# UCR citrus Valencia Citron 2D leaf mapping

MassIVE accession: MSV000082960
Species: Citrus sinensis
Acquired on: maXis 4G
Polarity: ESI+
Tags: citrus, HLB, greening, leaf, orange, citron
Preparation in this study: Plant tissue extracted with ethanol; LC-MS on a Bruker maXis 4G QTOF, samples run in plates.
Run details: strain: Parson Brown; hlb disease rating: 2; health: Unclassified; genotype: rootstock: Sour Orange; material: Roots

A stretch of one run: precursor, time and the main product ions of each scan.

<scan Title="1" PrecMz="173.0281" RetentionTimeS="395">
<mz_values>85.019 99.103 132.003 150.013 152.984 162.008</mz_values>
<intensity_values>9 5 12 100 10 7</intensity_values>
</scan>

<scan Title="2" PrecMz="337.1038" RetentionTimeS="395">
<mz_values>109.062 166.890 254.873 277.175 294.917 299.315 299.932 302.925 316.883 337.108</mz_values>
<intensity_values>9 9 12 9 9 16 9 10 11 100</intensity_values>
</scan>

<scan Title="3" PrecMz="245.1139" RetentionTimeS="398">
<mz_values>131.047 133.102 160.049 187.026 189.052 190.059 200.941 230.060 240.938 245.117</mz_values>
<intensity_values>8 5 6 5 7 13 6 6 8 100</intensity_values>
</scan>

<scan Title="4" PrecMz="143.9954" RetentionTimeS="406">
<mz_values>83.089 84.957 85.063 105.998 122.017 125.971 125.986 143.993</mz_values>
<intensity_values>6 13 12 6 100 5 7 8</intensity_values>
</scan>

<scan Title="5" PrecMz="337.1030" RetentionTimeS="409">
<mz_values>121.105 145.106 173.051 255.884 260.905 277.162 317.884 325.925 335.128 337.105</mz_values>
<intensity_values>5 7 6 9 5 5 6 7 6 100</intensity_values>
</scan>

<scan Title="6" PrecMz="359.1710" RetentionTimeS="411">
<mz_values>127.043 143.069 147.120 174.038 233.050 239.933 282.882 309.888 357.141 359.169</mz_values>
<intensity_values>9 7 7 8 9 11 7 7 14 100</intensity_values>
</scan>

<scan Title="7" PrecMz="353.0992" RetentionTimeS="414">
<mz_values>210.063 261.220 262.107 288.059 309.069 315.209 323.960 337.071 346.986 353.100</mz_values>
<intensity_values>5 7 7 6 7 7 5 8 5 100</intensity_values>
</scan>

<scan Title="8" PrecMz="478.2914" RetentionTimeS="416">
<mz_values>144.145 337.277 351.150 405.166 406.163 423.168 424.186 428.178 460.284 478.295</mz_values>
<intensity_values>17 48 16 38 23 41 23 61 39 100</intensity_values>
</scan>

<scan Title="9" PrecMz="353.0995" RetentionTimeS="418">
<mz_values>248.897 248.954 296.082 296.877 297.088 300.055 319.895 331.089 351.204 353.101</mz_values>
<intensity_values>8 9 8 7 9 12 7 8 10 100</intensity_values>
</scan>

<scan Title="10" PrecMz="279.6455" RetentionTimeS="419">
<mz_values>118.921 168.047 184.072 190.992 192.947 202.947 249.018 249.952 267.120 277.078</mz_values>
<intensity_values>26 27 100 26 26 33 31 25 30 29</intensity_values>
</scan>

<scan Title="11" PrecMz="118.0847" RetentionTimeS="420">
<mz_values>117.955 118.086</mz_values>
<intensity_values>8 100</intensity_values>
</scan>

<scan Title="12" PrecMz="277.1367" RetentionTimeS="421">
<mz_values>99.985 149.013 156.035 167.018 177.007 184.077 221.095 229.993 252.974 277.136</mz_values>
<intensity_values>11 11 10 9 11 14 8 15 11 100</intensity_values>
</scan>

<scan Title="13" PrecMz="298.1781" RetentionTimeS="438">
<mz_values>120.041 162.053 163.052 174.052 230.934 237.999 250.948 276.931 288.058 295.128</mz_values>
<intensity_values>8 100 9 10 17 9 13 12 8 8</intensity_values>
</scan>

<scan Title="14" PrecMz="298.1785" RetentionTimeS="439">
<mz_values>162.054 163.056 184.071 204.912 213.115 248.939 250.932 276.829 279.229 298.182</mz_values>
<intensity_values>100 17 10 12 12 10 17 11 9 14</intensity_values>
</scan>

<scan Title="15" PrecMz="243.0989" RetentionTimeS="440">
<mz_values>99.970 175.040 182.072 187.093 201.071 203.069 208.976 218.045 227.074 243.100</mz_values>
<intensity_values>20 13 12 15 16 22 24 10 14 100</intensity_values>
</scan>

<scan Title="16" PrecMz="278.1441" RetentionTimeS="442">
<mz_values>135.027 147.030 149.011 152.948 156.036 170.038 172.977 191.022 231.924 278.146</mz_values>
<intensity_values>14 11 11 23 22 11 14 13 12 100</intensity_values>
</scan>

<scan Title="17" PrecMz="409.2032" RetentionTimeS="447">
<mz_values>165.017 183.031 292.904 353.128 359.862 367.864 368.883 370.874 383.911 409.202</mz_values>
<intensity_values>79 26 18 24 21 16 19 21 18 100</intensity_values>
</scan>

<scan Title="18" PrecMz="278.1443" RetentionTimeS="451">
<mz_values>109.100 131.001 156.036 171.122 178.019 198.960 217.043 244.937 250.917 278.147</mz_values>
<intensity_values>8 9 22 10 9 15 17 9 11 100</intensity_values>
</scan>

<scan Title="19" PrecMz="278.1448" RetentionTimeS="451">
<mz_values>81.071 131.003 141.031 167.021 197.115 212.120 216.966 242.982 244.062 278.145</mz_values>
<intensity_values>7 7 5 4 4 5 4 4 5 100</intensity_values>
</scan>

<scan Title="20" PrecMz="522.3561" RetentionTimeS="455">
<mz_values>104.104 184.071 213.063 341.323 481.329 498.487 504.355 507.492 507.997 522.356</mz_values>
<intensity_values>24 53 10 10 12 11 9 18 11 100</intensity_values>
</scan>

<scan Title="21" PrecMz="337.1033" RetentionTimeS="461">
<mz_values>243.104 270.110 279.914 287.900 295.039 297.904 308.907 312.904 326.905 337.100</mz_values>
<intensity_values>9 12 11 11 9 10 19 9 10 100</intensity_values>
</scan>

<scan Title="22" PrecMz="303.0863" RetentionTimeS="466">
<mz_values>168.044 177.048 181.065 256.900 262.076 263.074 271.080 280.082 289.093 301.137</mz_values>
<intensity_values>14 16 24 24 29 15 100 19 18 24</intensity_values>
</scan>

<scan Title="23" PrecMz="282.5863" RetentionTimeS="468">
<mz_values>211.068 211.951 236.045 249.920 262.075 271.078 271.237 273.084 277.074 280.084</mz_values>
<intensity_values>6 10 5 5 32 100 6 7 5 35</intensity_values>
</scan>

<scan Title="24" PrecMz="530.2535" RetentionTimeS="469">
<mz_values>131.050 189.054 203.071 255.104 283.130 377.108 485.195 486.198 487.203 530.257</mz_values>
<intensity_values>12 48 18 11 19 7 100 27 6 16</intensity_values>
</scan>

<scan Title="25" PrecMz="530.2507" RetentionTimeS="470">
<mz_values>131.050 189.052 203.066 229.083 283.131 309.151 485.144 485.195 486.194 530.243</mz_values>
<intensity_values>12 100 30 8 49 8 11 69 30 13</intensity_values>
</scan>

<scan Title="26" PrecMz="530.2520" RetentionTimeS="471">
<mz_values>189.054 190.059 255.098 283.134 330.873 457.168 472.122 485.198 486.202 511.017</mz_values>
<intensity_values>63 25 29 22 20 12 15 100 19 12</intensity_values>
</scan>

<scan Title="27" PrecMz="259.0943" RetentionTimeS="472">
<mz_values>135.114 172.952 205.048 217.043 224.082 229.049 234.935 243.069 252.943 259.097</mz_values>
<intensity_values>9 10 19 9 10 19 16 12 15 100</intensity_values>
</scan>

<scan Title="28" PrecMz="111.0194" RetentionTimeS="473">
<mz_values>82.064 87.004 88.000 88.022 96.007 97.009 98.004 98.032 100.027 108.018</mz_values>
<intensity_values>31 100 33 35 92 29 26 25 25 29</intensity_values>
</scan>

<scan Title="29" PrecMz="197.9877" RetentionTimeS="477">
<mz_values>151.980 155.983 156.961 170.959 174.971 176.009 176.966 187.098 192.981 197.988</mz_values>
<intensity_values>16 14 20 10 100 10 22 10 60 14</intensity_values>
</scan>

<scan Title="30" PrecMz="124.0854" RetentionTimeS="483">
<mz_values>84.960 124.085</mz_values>
<intensity_values>39 100</intensity_values>
</scan>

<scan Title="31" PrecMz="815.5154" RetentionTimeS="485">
<mz_values>526.451 646.691 713.263 730.663 794.533 801.670 811.555 811.632 812.568 815.509</mz_values>
<intensity_values>2 2 2 2 2 2 10 3 8 100</intensity_values>
</scan>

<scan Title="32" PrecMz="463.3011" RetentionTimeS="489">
<mz_values>143.010 183.038 215.264 337.161 337.273 415.180 433.186 451.205 456.211 463.302</mz_values>
<intensity_values>4 4 4 5 6 9 5 9 6 100</intensity_values>
</scan>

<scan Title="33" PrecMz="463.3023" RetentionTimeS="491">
<mz_values>121.099 277.012 337.269 415.176 433.194 451.201 456.201 457.209 461.333 463.298</mz_values>
<intensity_values>5 5 14 5 12 7 5 5 4 100</intensity_values>
</scan>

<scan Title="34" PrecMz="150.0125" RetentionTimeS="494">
<mz_values>105.030 109.072 109.987 122.017 127.009 128.016 131.000 132.003 143.993 150.012</mz_values>
<intensity_values>9 8 10 11 9 8 8 20 10 100</intensity_values>
</scan>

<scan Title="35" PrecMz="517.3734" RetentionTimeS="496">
<mz_values>232.073 335.170 428.840 444.800 451.808 463.099 468.161 501.937 514.394 517.370</mz_values>
<intensity_values>5 5 6 5 4 5 4 5 13 100</intensity_values>
</scan>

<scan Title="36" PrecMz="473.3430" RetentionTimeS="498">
<mz_values>131.083 187.161 234.105 243.869 335.396 336.999 362.185 410.892 448.855 473.343</mz_values>
<intensity_values>9 10 9 9 10 10 10 10 11 100</intensity_values>
</scan>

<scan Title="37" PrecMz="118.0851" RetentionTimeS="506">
<mz_values>78.977 118.083</mz_values>
<intensity_values>14 100</intensity_values>
</scan>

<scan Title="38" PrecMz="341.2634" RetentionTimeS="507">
<mz_values>98.977 101.068 240.111 256.903 285.977 293.098 318.887 329.138 334.905 341.265</mz_values>
<intensity_values>11 8 8 8 9 8 8 8 9 100</intensity_values>
</scan>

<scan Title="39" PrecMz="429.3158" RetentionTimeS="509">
<mz_values>105.074 338.350 364.844 368.870 389.848 395.814 399.051 399.754 407.862 429.321</mz_values>
<intensity_values>9 10 8 10 11 9 10 11 9 100</intensity_values>
</scan>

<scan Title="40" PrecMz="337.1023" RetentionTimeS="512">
<mz_values>229.066 290.870 291.900 296.191 299.910 308.905 311.881 313.919 316.938 337.103</mz_values>
<intensity_values>18 16 14 14 16 20 14 14 15 100</intensity_values>
</scan>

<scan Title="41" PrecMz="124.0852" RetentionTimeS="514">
<mz_values>79.052 84.958 100.024 100.088 102.969 113.957 117.959 124.085</mz_values>
<intensity_values>5 23 8 5 3 7 5 100</intensity_values>
</scan>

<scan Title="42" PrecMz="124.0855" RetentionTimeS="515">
<mz_values>84.962 85.036 85.050 99.949 110.035 124.085</mz_values>
<intensity_values>17 4 6 7 6 100</intensity_values>
</scan>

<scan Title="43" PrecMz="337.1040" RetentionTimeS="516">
<mz_values>154.043 238.930 241.820 250.088 251.897 282.073 300.876 308.888 324.915 337.102</mz_values>
<intensity_values>11 12 14 11 14 11 14 16 16 100</intensity_values>
</scan>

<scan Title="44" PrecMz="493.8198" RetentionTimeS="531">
<mz_values>263.163 350.234 358.222 366.735 395.270 423.283 437.279 479.822 480.321 493.820</mz_values>
<intensity_values>1 1 1 2 2 1 1 2 2 100</intensity_values>
</scan>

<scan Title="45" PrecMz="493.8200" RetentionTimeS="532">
<mz_values>290.686 310.196 338.227 358.218 366.741 367.242 423.285 437.299 479.822 493.820</mz_values>
<intensity_values>1 1 1 1 1 1 1 1 2 100</intensity_values>
</scan>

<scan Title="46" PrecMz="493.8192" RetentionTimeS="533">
<mz_values>297.700 315.188 337.199 344.235 366.733 367.241 371.722 479.825 480.330 493.819</mz_values>
<intensity_values>1 1 2 1 1 1 1 2 1 100</intensity_values>
</scan>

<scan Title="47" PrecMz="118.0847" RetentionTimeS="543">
<mz_values>96.996 99.510 118.085</mz_values>
<intensity_values>5 5 100</intensity_values>
</scan>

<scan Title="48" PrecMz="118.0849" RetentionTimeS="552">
<mz_values>76.932 106.995 118.085</mz_values>
<intensity_values>11 8 100</intensity_values>
</scan>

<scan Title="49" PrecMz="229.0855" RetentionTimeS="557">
<mz_values>137.990 175.035 181.900 181.945 182.933 186.980 201.053 216.025 217.060 229.086</mz_values>
<intensity_values>8 30 9 9 11 16 10 8 9 100</intensity_values>
</scan>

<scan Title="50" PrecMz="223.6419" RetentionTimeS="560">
<mz_values>126.972 131.001 149.012 179.001 184.985 199.990 200.972 203.130 205.183 212.134</mz_values>
<intensity_values>15 26 48 15 16 16 35 89 12 100</intensity_values>
</scan>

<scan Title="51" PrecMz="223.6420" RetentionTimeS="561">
<mz_values>123.124 130.998 149.007 167.021 172.025 194.130 194.894 203.131 209.078 212.131</mz_values>
<intensity_values>13 21 37 23 15 12 12 100 12 67</intensity_values>
</scan>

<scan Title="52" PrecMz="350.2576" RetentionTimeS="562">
<mz_values>149.013 203.134 223.048 262.904 313.202 313.254 313.278 314.208 331.209 350.255</mz_values>
<intensity_values>17 11 17 11 21 12 13 15 20 100</intensity_values>
</scan>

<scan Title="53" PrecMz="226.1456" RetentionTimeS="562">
<mz_values>84.088 99.118 130.999 149.011 167.023 172.033 179.973 194.123 203.128 212.134</mz_values>
<intensity_values>7 7 7 44 24 9 8 24 45 100</intensity_values>
</scan>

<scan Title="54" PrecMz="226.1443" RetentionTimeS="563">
<mz_values>81.069 131.000 137.129 149.011 167.024 184.985 202.899 203.127 212.135 224.148</mz_values>
<intensity_values>19 39 19 24 14 18 15 62 100 19</intensity_values>
</scan>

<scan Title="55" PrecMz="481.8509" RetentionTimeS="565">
<mz_values>86.095 144.123 199.173 227.179 283.177 284.194 397.281 398.283 425.317 425.817</mz_values>
<intensity_values>100 10 21 41 21 22 23 12 25 17</intensity_values>
</scan>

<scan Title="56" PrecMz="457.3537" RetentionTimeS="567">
<mz_values>149.130 326.973 351.854 357.866 421.348 431.520 439.349 439.372 455.347 457.349</mz_values>
<intensity_values>7 6 7 6 13 6 9 9 11 100</intensity_values>
</scan>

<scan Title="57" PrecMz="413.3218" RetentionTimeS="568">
<mz_values>203.180 207.131 229.092 249.945 329.827 337.861 341.858 366.874 370.875 413.321</mz_values>
<intensity_values>9 12 9 9 10 9 10 9 10 100</intensity_values>
</scan>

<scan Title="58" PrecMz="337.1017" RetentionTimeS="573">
<mz_values>157.017 217.932 220.901 251.906 256.166 258.910 278.927 326.901 335.139 337.099</mz_values>
<intensity_values>8 10 12 9 10 10 11 10 14 100</intensity_values>
</scan>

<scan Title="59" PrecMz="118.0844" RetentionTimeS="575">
<mz_values>116.973 118.039 118.084</mz_values>
<intensity_values>12 4 100</intensity_values>
</scan>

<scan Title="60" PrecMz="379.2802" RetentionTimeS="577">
<mz_values>82.079 174.987 185.023 290.899 311.193 334.358 354.898 355.209 368.883 379.279</mz_values>
<intensity_values>12 13 16 19 15 12 15 14 12 100</intensity_values>
</scan>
